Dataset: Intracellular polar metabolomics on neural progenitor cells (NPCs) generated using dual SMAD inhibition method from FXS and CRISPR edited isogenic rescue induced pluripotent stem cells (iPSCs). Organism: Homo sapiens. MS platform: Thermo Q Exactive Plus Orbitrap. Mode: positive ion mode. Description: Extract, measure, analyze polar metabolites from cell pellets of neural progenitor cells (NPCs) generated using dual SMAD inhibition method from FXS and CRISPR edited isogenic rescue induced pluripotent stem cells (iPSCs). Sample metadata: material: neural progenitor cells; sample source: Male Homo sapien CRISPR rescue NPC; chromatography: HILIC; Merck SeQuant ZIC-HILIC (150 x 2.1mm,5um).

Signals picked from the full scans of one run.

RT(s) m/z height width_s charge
928 136.067 4.5e4 12 -
928 154.050 4.4e4 38 -
929 71.069 4.1e4 49 -
929 142.052 4.1e4 33 -
929 157.028 4.0e4 20 -
929 185.165 3.6e4 10 -
931 374.903 4.2e4 13 -
931 174.076 4.2e4 29 -
932 240.142 5.3e4 17 -
932 487.890 4.8e4 32 -
932 194.093 4.5e4 39 -
934 272.185 4.8e4 109 -
934 97.084 4.2e4 9 -
934 239.160 3.8e4 12 -
934 102.013 3.6e4 20 -
934 147.055 3.6e4 14 -
934 208.133 3.4e4 23 -
935 255.155 3.9e4 20 -
935 225.144 3.5e4 12 -
935 135.080 3.3e4 7 -
935 188.176 3.1e4 13 -
937 360.149 8.9e4 14 -
937 128.090 5.0e4 163 -
937 194.129 4.3e4 33 -
937 109.101 4.2e4 54 -
937 142.134 3.6e4 14 -
937 250.176 3.2e4 20 -
938 117.066 4.0e4 13 -
938 157.988 3.5e4 17 -
940 223.154 4.7e4 68 -
940 103.123 3.8e4 32 -
940 164.107 3.6e4 23 -
941 197.128 4.7e4 39 -
942 126.103 2.6e5 17 -
942 201.972 4.1e4 35 -
942 156.077 4.0e4 25 -
942 71.061 4.0e4 25 -
942 115.050 3.4e4 48 -
944 378.900 3.6e4 42 -
945 248.077 4.3e4 23 -
945 125.060 3.9e4 17 -
947 172.112 4.6e4 95 -
947 230.139 4.2e4 35 -
947 147.055 3.4e4 6 -
948 147.084 4.3e4 12 -
948 219.105 3.7e4 19 -
950 178.086 4.0e4 16 -
951 210.133 4.3e4 13 -
951 188.139 3.8e4 16 -
953 100.040 4.8e4 30 -
953 212.105 4.3e4 36 -
953 150.027 4.2e4 49 -
953 178.134 4.1e4 22 -
953 156.065 4.0e4 39 -
953 185.165 3.8e4 10 -
953 213.094 3.3e4 6 -
954 245.113 3.7e4 10 -
954 148.087 3.5e4 13 -
954 340.267 3.4e4 14 -
956 126.103 2.6e5 14 -
956 185.128 4.4e4 32 -
956 113.060 3.5e4 9 -
957 193.122 6.2e4 114 -
957 161.071 4.9e4 12 -
957 189.160 4.5e4 42 -
958 178.035 4.3e4 36 -
958 152.107 4.1e4 26 -
958 205.086 4.1e4 39 -
958 429.278 3.9e4 32 -
958 195.088 3.7e4 19 -
958 227.102 3.6e4 12 -
958 205.097 3.1e4 25 -
960 88.079 7.2e4 41 -
960 192.098 4.2e4 29 -
960 163.144 4.1e4 38 -
960 154.122 3.4e4 10 -
961 118.091 6.6e4 38 -
961 212.105 4.8e4 7 -
961 170.117 4.2e4 45 -
963 83.015 3.8e4 17 -
963 107.070 3.6e4 43 -
963 153.091 3.4e4 19 -
964 147.055 4.9e4 25 -
964 346.982 4.3e4 27 -
964 206.081 4.3e4 7 -
964 172.169 3.9e4 12 -
964 175.090 3.5e4 13 -
966 71.069 4.2e4 13 -
966 365.206 4.0e4 19 -
967 105.074 6.7e4 87 -
967 148.108 5.5e4 64 -
967 184.108 4.8e4 35 -
967 84.012 4.5e4 54 -
967 130.123 3.3e4 27 -
969 259.950 3.9e4 46 -
970 97.084 4.6e4 9 -
970 174.149 4.3e4 42 -
970 121.076 4.0e4 46 -
970 317.934 3.3e4 14 -
971 126.103 2.6e5 13 -
971 105.045 4.9e4 12 -
973 116.118 4.5e4 20 -
973 154.050 3.9e4 14 -
973 475.883 3.2e4 13 -
974 147.084 5.5e4 23 -
974 115.095 5.1e4 42 -
974 117.066 3.6e4 32 -
976 133.079 4.1e4 48 -
976 115.050 3.9e4 7 -
977 221.074 4.3e4 13 -
977 84.012 3.6e4 10 -
977 180.065 3.5e4 10 -
979 198.112 4.2e4 13 -
979 314.268 3.4e4 10 -
980 123.051 5.5e4 14 -
980 125.060 3.5e4 12 -
980 148.087 3.2e4 10 -
983 239.160 3.7e4 12 -
984 142.134 4.1e4 23 -
